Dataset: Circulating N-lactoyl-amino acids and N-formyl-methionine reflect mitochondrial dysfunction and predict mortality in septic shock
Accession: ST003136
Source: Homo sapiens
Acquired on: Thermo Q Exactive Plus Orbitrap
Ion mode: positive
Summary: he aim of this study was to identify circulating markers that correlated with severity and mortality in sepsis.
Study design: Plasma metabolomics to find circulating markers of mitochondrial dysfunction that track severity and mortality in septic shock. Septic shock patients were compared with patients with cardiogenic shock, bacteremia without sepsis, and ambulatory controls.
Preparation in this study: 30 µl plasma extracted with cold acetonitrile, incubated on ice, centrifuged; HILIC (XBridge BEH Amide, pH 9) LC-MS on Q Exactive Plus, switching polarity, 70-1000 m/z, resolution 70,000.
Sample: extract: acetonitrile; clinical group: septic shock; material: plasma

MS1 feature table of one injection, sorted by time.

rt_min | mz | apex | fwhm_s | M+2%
4.80 | 318.191 | 1.4e6 | 6 | -
4.80 | 203.053 | 1.2e6 | 6 | -
4.80 | 224.113 | 1.1e6 | 7 | -
4.80 | 150.055 | 9.4e5 | 11 | -
4.80 | 343.113 | 7.3e5 | 9 | -
4.80 | 364.043 | 5.8e5 | 5 | -
4.80 | 268.090 | 3.7e5 | 5 | -
4.80 | 311.074 | 2.8e5 | 5 | -
4.80 | 178.144 | 2.8e5 | 9 | -
4.80 | 327.090 | 2.0e5 | 8 | -
4.80 | 90.091 | 1.9e5 | 16 | -
4.80 | 255.134 | 1.8e5 | 7 | -
4.80 | 113.060 | 1.6e5 | 8 | -
4.80 | 250.180 | 1.5e5 | 7 | -
4.82 | 196.108 | 1.7e6 | 5 | -
4.82 | 219.098 | 1.4e6 | 6 | -
4.82 | 602.208 | 1.4e6 | 6 | -
4.82 | 241.079 | 9.8e5 | 6 | -
4.82 | 242.113 | 8.1e5 | 6 | -
4.82 | 160.037 | 8.0e5 | 5 | -
4.82 | 284.172 | 6.1e5 | 7 | -
4.82 | 675.164 | 6.0e5 | 5 | -
4.82 | 301.085 | 5.8e5 | 5 | -
4.82 | 139.052 | 5.6e5 | 5 | -
4.82 | 160.108 | 4.9e5 | 4 | -
4.82 | 247.106 | 4.7e5 | 7 | -
4.82 | 346.222 | 4.4e5 | 7 | -
4.82 | 459.090 | 4.2e5 | 5 | -
4.82 | 270.145 | 3.6e5 | 5 | -
4.82 | 381.187 | 3.6e5 | 6 | -
4.82 | 245.102 | 3.4e5 | 6 | -
4.82 | 157.097 | 3.3e5 | 8 | -
4.82 | 372.066 | 3.3e5 | 5 | -
4.82 | 304.161 | 3.0e5 | 6 | -
4.82 | 167.037 | 2.4e5 | 6 | -
4.82 | 199.001 | 2.4e5 | 22 | -
4.82 | 73.028 | 2.2e5 | 6 | -
4.82 | 258.134 | 1.3e5 | 5 | -
4.82 | 372.176 | 1.3e5 | 7 | -
4.84 | 387.150 | 1.7e6 | 7 | -
4.84 | 172.097 | 1.1e6 | 7 | -
4.84 | 453.102 | 8.6e5 | 10 | -
4.84 | 122.081 | 8.1e5 | 10 | -
4.84 | 538.213 | 8.0e5 | 5 | -
4.84 | 180.088 | 5.4e5 | 7 | -
4.84 | 157.061 | 5.1e5 | 13 | -
4.84 | 242.096 | 4.4e5 | 7 | -
4.84 | 273.144 | 3.2e5 | 8 | -
4.84 | 499.178 | 3.0e5 | 7 | -
4.84 | 374.254 | 2.7e5 | 5 | -
4.84 | 213.085 | 2.7e5 | 5 | -
4.84 | 404.617 | 2.6e5 | 6 | -
4.84 | 276.181 | 2.5e5 | 6 | -
4.84 | 238.074 | 1.9e5 | 7 | -
4.84 | 206.150 | 1.8e5 | 5 | -
4.84 | 227.139 | 1.7e5 | 7 | -
4.84 | 348.129 | 1.6e5 | 8 | -
4.84 | 388.135 | 1.3e5 | 5 | -
4.85 | 191.103 | 1.3e6 | 6 | -
4.85 | 119.016 | 1.3e6 | 7 | -
4.85 | 485.163 | 1.1e6 | 6 | -
4.85 | 502.167 | 9.4e5 | 5 | -
4.85 | 201.984 | 6.1e5 | 7 | -
4.85 | 453.226 | 5.6e5 | 5 | -
4.85 | 269.149 | 3.3e5 | 6 | -
4.85 | 129.066 | 3.3e5 | 10 | -
4.85 | 134.081 | 2.9e5 | 3 | -
4.85 | 147.076 | 2.7e5 | 8 | -
4.85 | 316.103 | 2.6e5 | 5 | -
4.85 | 201.044 | 2.4e5 | 42 | -
4.85 | 446.159 | 2.2e5 | 6 | -
4.85 | 189.123 | 2.0e5 | 7 | -
4.85 | 162.050 | 1.3e5 | 8 | -
4.85 | 308.181 | 1.3e5 | 5 | -
4.85 | 374.106 | 1.3e5 | 5 | -
4.85 | 178.107 | 1.3e5 | 9 | -
4.87 | 373.161 | 1.5e6 | 6 | -
4.87 | 280.133 | 1.1e6 | 5 | -
4.87 | 158.067 | 1.1e6 | 10 | -
4.87 | 137.060 | 1.1e6 | 7 | -
4.87 | 267.137 | 1.1e6 | 6 | -
4.87 | 453.117 | 1.1e6 | 6 | -
4.87 | 339.158 | 9.6e5 | 5 | -
4.87 | 155.082 | 8.8e5 | 6 | -
4.87 | 199.108 | 7.5e5 | 6 | -
4.87 | 297.156 | 7.1e5 | 5 | -
4.87 | 252.090 | 7.0e5 | 6 | -
4.87 | 578.208 | 6.8e5 | 6 | -
4.87 | 710.190 | 6.4e5 | 3 | -
4.87 | 372.140 | 5.8e5 | 6 | -
4.87 | 244.061 | 5.8e5 | 6 | -
4.87 | 275.171 | 5.6e5 | 6 | -
4.87 | 243.101 | 5.3e5 | 5 | -
4.87 | 136.043 | 4.7e5 | 7 | -
4.87 | 159.113 | 3.9e5 | 12 | -
4.87 | 148.004 | 3.2e5 | 6 | -
4.87 | 270.134 | 2.9e5 | 5 | -
4.87 | 188.103 | 2.9e5 | 8 | -
4.87 | 232.118 | 2.9e5 | 6 | -
4.87 | 451.211 | 2.8e5 | 5 | -
4.87 | 463.138 | 2.5e5 | 5 | -
4.87 | 118.130 | 2.4e5 | 6 | -
4.87 | 352.124 | 2.1e5 | 5 | -
4.87 | 161.093 | 2.1e5 | 8 | -
4.87 | 232.093 | 1.7e5 | 6 | -
4.87 | 319.186 | 1.6e5 | 5 | -
4.87 | 74.024 | 1.6e5 | 6 | -
4.87 | 477.153 | 1.4e5 | 5 | -
4.87 | 359.073 | 1.3e5 | 5 | -
4.89 | 140.071 | 1.6e6 | 5 | -
4.89 | 228.098 | 1.1e6 | 6 | -
4.89 | 120.102 | 1.0e6 | 6 | -
4.89 | 523.167 | 6.8e5 | 5 | -
4.89 | 195.032 | 6.0e5 | 7 | -
4.89 | 310.084 | 5.8e5 | 6 | -
4.89 | 204.033 | 4.6e5 | 6 | -
4.89 | 124.087 | 4.5e5 | 7 | -
4.89 | 378.086 | 4.5e5 | 5 | -
4.89 | 148.060 | 3.3e5 | 9 | -
4.89 | 326.079 | 3.1e5 | 7 | -
4.89 | 312.111 | 3.0e5 | 5 | -
4.89 | 259.111 | 2.7e5 | 5 | -
4.89 | 307.165 | 2.7e5 | 5 | -
4.89 | 108.011 | 2.3e5 | 6 | -
4.89 | 137.027 | 2.3e5 | 5 | -
4.89 | 170.092 | 2.0e5 | 7 | -
4.89 | 325.143 | 1.9e5 | 5 | -
4.89 | 73.078 | 1.7e5 | 5 | -
4.89 | 106.050 | 1.7e5 | 5 | -
4.89 | 187.108 | 1.4e5 | 17 | -
4.89 | 162.058 | 1.3e5 | 5 | -
4.91 | 486.128 | 2.4e6 | 6 | -
4.91 | 208.064 | 1.8e6 | 6 | -
4.91 | 196.072 | 1.3e6 | 5 | -
4.91 | 130.050 | 1.1e6 | 6 | -
4.91 | 406.171 | 1.0e6 | 6 | -
4.91 | 286.092 | 1.0e6 | 6 | -
4.91 | 176.092 | 1.0e6 | 6 | -
4.91 | 419.166 | 9.8e5 | 5 | -
4.91 | 136.097 | 6.8e5 | 6 | -
4.91 | 332.098 | 4.7e5 | 6 | -
4.91 | 85.028 | 4.2e5 | 5 | -
4.91 | 145.134 | 3.7e5 | 6 | -
4.91 | 98.060 | 3.6e5 | 5 | -
4.91 | 188.092 | 3.0e5 | 7 | -
4.91 | 167.049 | 3.0e5 | 6 | -
4.91 | 141.018 | 2.8e5 | 9 | -
4.91 | 743.200 | 2.4e5 | 5 | -
4.91 | 159.029 | 1.3e5 | 5 | -
4.93 | 167.070 | 2.0e6 | 6 | -
4.93 | 111.044 | 1.6e6 | 6 | -
4.93 | 109.065 | 1.1e6 | 6 | -
4.93 | 121.065 | 8.0e5 | 6 | -
4.93 | 300.175 | 6.5e5 | 6 | -
4.93 | 427.157 | 6.2e5 | 5 | -
4.93 | 202.107 | 5.8e5 | 6 | -
4.93 | 207.062 | 5.8e5 | 8 | -
4.93 | 107.049 | 5.5e5 | 6 | -
4.93 | 325.092 | 5.3e5 | 5 | -
4.93 | 143.118 | 5.2e5 | 6 | -
4.93 | 126.091 | 4.2e5 | 5 | -
4.93 | 125.071 | 4.2e5 | 7 | -
4.93 | 298.151 | 4.1e5 | 6 | -
4.93 | 274.140 | 4.0e5 | 6 | -
4.93 | 194.048 | 3.4e5 | 5 | -
4.93 | 145.049 | 3.4e5 | 3 | -
4.93 | 372.238 | 3.4e5 | 5 | -
4.93 | 134.060 | 3.3e5 | 7 | -
4.93 | 518.173 | 3.2e5 | 6 | -
4.93 | 360.128 | 3.0e5 | 6 | -
4.93 | 251.091 | 2.7e5 | 6 | -
4.93 | 172.074 | 2.3e5 | 8 | -
4.93 | 103.054 | 1.8e5 | 15 | -
4.95 | 652.338 | 1.2e6 | 5 | -
4.95 | 128.071 | 6.7e5 | 23 | -
4.95 | 548.234 | 4.6e5 | 5 | -
4.97 | 205.121 | 1.4e6 | 6 | -
4.97 | 181.053 | 1.0e6 | 6 | -
4.97 | 303.071 | 7.3e5 | 12 | -
4.97 | 102.091 | 5.4e5 | 22 | -
4.97 | 186.088 | 5.2e5 | 6 | -
4.97 | 229.124 | 5.2e5 | 5 | -
4.97 | 167.031 | 4.2e5 | 5 | -
4.97 | 765.182 | 3.8e5 | 7 | -
4.97 | 518.142 | 3.0e5 | 6 | -
4.97 | 208.140 | 2.2e5 | 5 | -
4.97 | 530.091 | 1.7e5 | 8 | -
4.99 | 251.136 | 1.8e6 | 5 | -
4.99 | 405.077 | 8.9e5 | 5 | -
4.99 | 613.267 | 7.1e5 | 5 | -
4.99 | 100.112 | 3.3e5 | 8 | -
4.99 | 184.058 | 3.0e5 | 7 | -
4.99 | 206.136 | 3.0e5 | 7 | -
4.99 | 171.149 | 2.9e5 | 101 | -
4.99 | 205.722 | 2.6e5 | 5 | -
4.99 | 202.543 | 2.5e5 | 5 | -
4.99 | 227.092 | 1.8e5 | 9 | -
5.01 | 232.129 | 4.7e5 | 7 | -
5.01 | 433.237 | 3.6e5 | 8 | -
5.01 | 457.181 | 3.2e5 | 5 | -
5.01 | 333.116 | 3.1e5 | 8 | -
5.01 | 490.191 | 2.6e5 | 5 | -
5.01 | 192.069 | 1.6e5 | 12 | -
5.03 | 84.081 | 1.9e6 | 7 | -
5.03 | 564.286 | 1.8e6 | 5 | -
5.03 | 228.086 | 8.0e5 | 5 | -
5.03 | 231.134 | 7.9e5 | 3 | -
5.03 | 116.063 | 7.2e5 | 6 | -
5.03 | 337.142 | 2.9e5 | 14 | -
5.03 | 397.163 | 2.6e5 | 5 | -
5.05 | 189.087 | 2.4e6 | 5 | -
5.05 | 304.150 | 2.3e6 | 5 | -
5.05 | 233.113 | 1.7e6 | 6 | -
5.05 | 162.113 | 1.7e6 | 6 | -
5.05 | 175.108 | 1.4e6 | 7 | -
5.05 | 205.101 | 7.4e5 | 6 | -
5.05 | 278.106 | 5.7e5 | 7 | -
5.05 | 238.074 | 5.4e5 | 6 | -
5.05 | 174.112 | 5.2e5 | 13 | -
5.05 | 311.160 | 4.3e5 | 5 | -
5.05 | 378.085 | 3.4e5 | 5 | -
5.05 | 508.202 | 3.1e5 | 7 | -
5.05 | 516.138 | 2.8e5 | 5 | -
5.05 | 192.123 | 2.1e5 | 17 | -
5.07 | 199.069 | 2.0e6 | 7 | -
5.07 | 112.039 | 1.7e6 | 5 | -
5.07 | 294.155 | 1.6e6 | 7 | -
5.07 | 186.112 | 1.5e6 | 9 | -
5.07 | 130.050 | 1.2e6 | 13 | -
5.07 | 288.072 | 1.1e6 | 5 | -
5.07 | 286.092 | 9.6e5 | 5 | -
5.07 | 211.069 | 8.8e5 | 7 | -
5.07 | 482.136 | 8.3e5 | 12 | -
5.07 | 413.122 | 7.8e5 | 6 | -
5.07 | 300.087 | 7.7e5 | 7 | -
5.07 | 157.097 | 6.8e5 | 9 | -
5.07 | 360.068 | 6.0e5 | 5 | -
5.07 | 131.082 | 5.7e5 | 7 | -
5.07 | 520.260 | 5.1e5 | 5 | -
5.07 | 203.103 | 5.0e5 | 12 | -
5.07 | 305.113 | 5.0e5 | 6 | -
5.07 | 116.756 | 4.9e5 | 6 | -
5.07 | 536.197 | 4.8e5 | 5 | -
5.07 | 115.392 | 4.8e5 | 6 | -
5.07 | 141.055 | 4.6e5 | 7 | -
5.07 | 84.044 | 4.5e5 | 21 | -
5.07 | 237.073 | 4.2e5 | 5 | -
5.07 | 176.128 | 4.2e5 | 5 | -
5.07 | 142.086 | 3.9e5 | 12 | -
5.07 | 424.145 | 3.7e5 | 7 | -
5.07 | 438.587 | 3.7e5 | 8 | -
5.07 | 287.087 | 3.7e5 | 5 | -
5.07 | 255.095 | 3.6e5 | 6 | -
5.07 | 258.047 | 3.5e5 | 6 | -
5.07 | 200.092 | 2.7e5 | 9 | -
5.07 | 172.108 | 2.6e5 | 5 | -
5.09 | 311.049 | 2.2e6 | 6 | -
5.09 | 174.087 | 1.7e6 | 18 | -
5.09 | 187.071 | 1.6e6 | 7 | -
5.09 | 136.076 | 1.5e6 | 10 | -
5.09 | 165.055 | 1.5e6 | 10 | -
5.09 | 157.024 | 1.1e6 | 8 | -
5.09 | 466.149 | 1.1e6 | 6 | -
5.09 | 189.051 | 1.1e6 | 5 | -
5.09 | 277.118 | 1.1e6 | 6 | -
5.09 | 145.108 | 1.1e6 | 9 | -
5.09 | 383.115 | 1.1e6 | 12 | -
5.09 | 154.050 | 9.9e5 | 5 | -
5.09 | 158.067 | 9.5e5 | 8 | -
5.09 | 567.278 | 9.4e5 | 5 | -
5.09 | 275.081 | 8.1e5 | 3 | -
5.09 | 269.124 | 7.0e5 | 6 | -
5.09 | 504.126 | 6.8e5 | 8 | -
5.09 | 166.086 | 6.5e5 | 17 | -
5.09 | 453.103 | 6.1e5 | 7 | -
5.09 | 144.066 | 5.8e5 | 22 | -
5.09 | 88.039 | 5.5e5 | 6 | -
5.09 | 264.570 | 5.4e5 | 3 | -
5.09 | 120.081 | 5.4e5 | 13 | -
5.09 | 242.113 | 5.0e5 | 5 | -
5.09 | 123.044 | 4.9e5 | 15 | -
5.09 | 160.061 | 4.8e5 | 8 | -
5.09 | 304.082 | 4.8e5 | 10 | -
5.09 | 245.150 | 4.4e5 | 23 | -
5.09 | 345.106 | 4.2e5 | 5 | -
5.09 | 318.101 | 4.0e5 | 8 | -
5.09 | 236.059 | 3.8e5 | 6 | -
5.09 | 403.158 | 3.7e5 | 5 | -
5.09 | 184.108 | 3.6e5 | 6 | -
5.09 | 113.035 | 3.4e5 | 9 | -
5.09 | 233.063 | 3.4e5 | 5 | -
5.09 | 169.061 | 3.4e5 | 21 | -
5.09 | 307.096 | 3.3e5 | 5 | -
5.09 | 325.053 | 3.2e5 | 7 | -
5.09 | 264.090 | 2.8e5 | 12 | -
5.09 | 153.041 | 2.6e5 | 9 | -
5.09 | 170.092 | 2.1e5 | 7 | -
5.11 | 227.064 | 2.0e6 | 5 | -
5.11 | 418.132 | 1.5e6 | 7 | -
5.11 | 139.050 | 1.4e6 | 6 | -
5.11 | 502.111 | 8.7e5 | 7 | -
5.11 | 271.092 | 7.9e5 | 3 | -
5.11 | 203.139 | 6.9e5 | 6 | -
5.11 | 475.138 | 6.8e5 | 5 | -
5.11 | 526.250 | 6.1e5 | 5 | -
5.11 | 531.205 | 5.5e5 | 5 | -
5.11 | 168.065 | 4.3e5 | 7 | -
5.11 | 200.103 | 4.1e5 | 7 | -
5.11 | 203.062 | 3.4e5 | 12 | -
5.11 | 347.192 | 3.0e5 | 9 | -
5.11 | 133.032 | 1.6e5 | 12 | -
5.11 | 81.034 | 1.4e5 | 9 | -
5.12 | 273.058 | 1.9e6 | 5 | -
5.12 | 509.163 | 1.4e6 | 5 | -
5.12 | 142.063 | 1.3e6 | 6 | -
5.12 | 220.118 | 1.3e6 | 6 | -
5.12 | 150.077 | 1.1e6 | 6 | -
5.12 | 497.120 | 1.1e6 | 5 | -
5.12 | 114.055 | 1.1e6 | 12 | -
5.12 | 86.060 | 9.9e5 | 7 | -
5.12 | 110.071 | 8.9e5 | 5 | -
5.12 | 504.207 | 8.1e5 | 5 | -
5.12 | 222.043 | 8.0e5 | 9 | -
5.12 | 186.076 | 7.3e5 | 6 | -
5.12 | 430.081 | 6.9e5 | 9 | -
5.12 | 221.113 | 6.8e5 | 5 | -
5.12 | 271.140 | 6.8e5 | 6 | -
5.12 | 326.109 | 5.7e5 | 5 | -
5.12 | 126.055 | 5.3e5 | 12 | -
5.12 | 219.098 | 5.3e5 | 6 | -
5.12 | 295.129 | 5.2e5 | 5 | -
5.12 | 96.068 | 5.0e5 | 5 | -
5.12 | 194.048 | 4.8e5 | 8 | -
5.12 | 184.072 | 4.1e5 | 6 | -
5.12 | 207.098 | 3.6e5 | 7 | -
5.12 | 386.144 | 3.6e5 | 5 | -
5.12 | 188.128 | 2.9e5 | 8 | -
5.12 | 161.129 | 2.9e5 | 21 | -
5.12 | 360.238 | 2.8e5 | 5 | -
5.12 | 129.055 | 2.7e5 | 7 | -
5.12 | 83.060 | 2.6e5 | 18 | -
5.12 | 313.085 | 2.6e5 | 6 | -
5.12 | 347.095 | 2.3e5 | 15 | -
5.12 | 395.156 | 1.9e5 | 8 | -
5.14 | 96.044 | 2.3e6 | 5 | -
5.14 | 87.044 | 1.9e6 | 5 | -
5.14 | 208.069 | 1.7e6 | 13 | -
5.14 | 111.055 | 1.3e6 | 12 | -
5.14 | 454.601 | 1.0e6 | 8 | -
5.14 | 219.026 | 9.9e5 | 13 | -
5.14 | 159.077 | 7.6e5 | 6 | -
5.14 | 101.006 | 7.4e5 | 5 | -
5.14 | 148.047 | 7.3e5 | 5 | -
5.14 | 389.136 | 7.0e5 | 13 | -
5.14 | 133.061 | 5.9e5 | 5 | -
5.14 | 150.058 | 5.8e5 | 12 | -
5.14 | 380.095 | 5.6e5 | 6 | -
5.14 | 115.050 | 5.4e5 | 3 | -
5.14 | 225.047 | 4.5e5 | 13 | -
5.14 | 268.154 | 4.3e5 | 8 | -
5.14 | 165.075 | 3.8e5 | 7 | -
5.14 | 271.075 | 3.4e5 | 10 | -
5.14 | 331.129 | 3.2e5 | 8 | -
5.14 | 113.071 | 1.7e5 | 6 | -
5.14 | 317.098 | 1.6e5 | 12 | -
5.16 | 186.107 | 1.7e6 | 10 | -
5.16 | 145.050 | 1.4e6 | 13 | -
5.16 | 375.140 | 8.1e5 | 5 | -
5.16 | 161.092 | 8.0e5 | 6 | -
5.16 | 123.055 | 6.8e5 | 7 | -
5.16 | 163.060 | 6.7e5 | 10 | -
5.16 | 89.042 | 6.5e5 | 9 | -
5.16 | 127.039 | 5.9e5 | 13 | -
5.16 | 315.082 | 5.9e5 | 7 | -
5.16 | 505.148 | 5.8e5 | 5 | -
5.16 | 365.106 | 5.6e5 | 7 | -
5.16 | 273.072 | 5.6e5 | 5 | -
5.16 | 151.070 | 5.1e5 | 9 | -
5.16 | 428.041 | 4.8e5 | 5 | -
5.16 | 241.118 | 4.0e5 | 7 | -
5.16 | 448.138 | 2.8e5 | 5 | -
5.16 | 95.024 | 2.7e5 | 15 | -
5.16 | 260.149 | 2.7e5 | 10 | -
5.16 | 172.060 | 2.6e5 | 9 | -
5.16 | 169.080 | 2.6e5 | 6 | -
5.16 | 197.081 | 2.2e5 | 9 | -
5.16 | 260.058 | 2.2e5 | 12 | -
5.16 | 267.135 | 1.7e5 | 5 | -
5.18 | 215.091 | 2.1e6 | 6 | -
5.18 | 393.129 | 1.6e6 | 5 | -
5.18 | 318.131 | 1.3e6 | 5 | -
5.18 | 517.063 | 1.2e6 | 5 | -
5.18 | 162.076 | 1.1e6 | 22 | -
5.18 | 598.094 | 9.8e5 | 5 | -
5.18 | 97.028 | 8.3e5 | 8 | -
5.18 | 179.070 | 7.7e5 | 6 | -
5.18 | 109.029 | 6.6e5 | 6 | -
5.18 | 107.049 | 6.5e5 | 7 | -
5.18 | 151.075 | 6.3e5 | 5 | -
5.18 | 249.067 | 5.8e5 | 6 | -
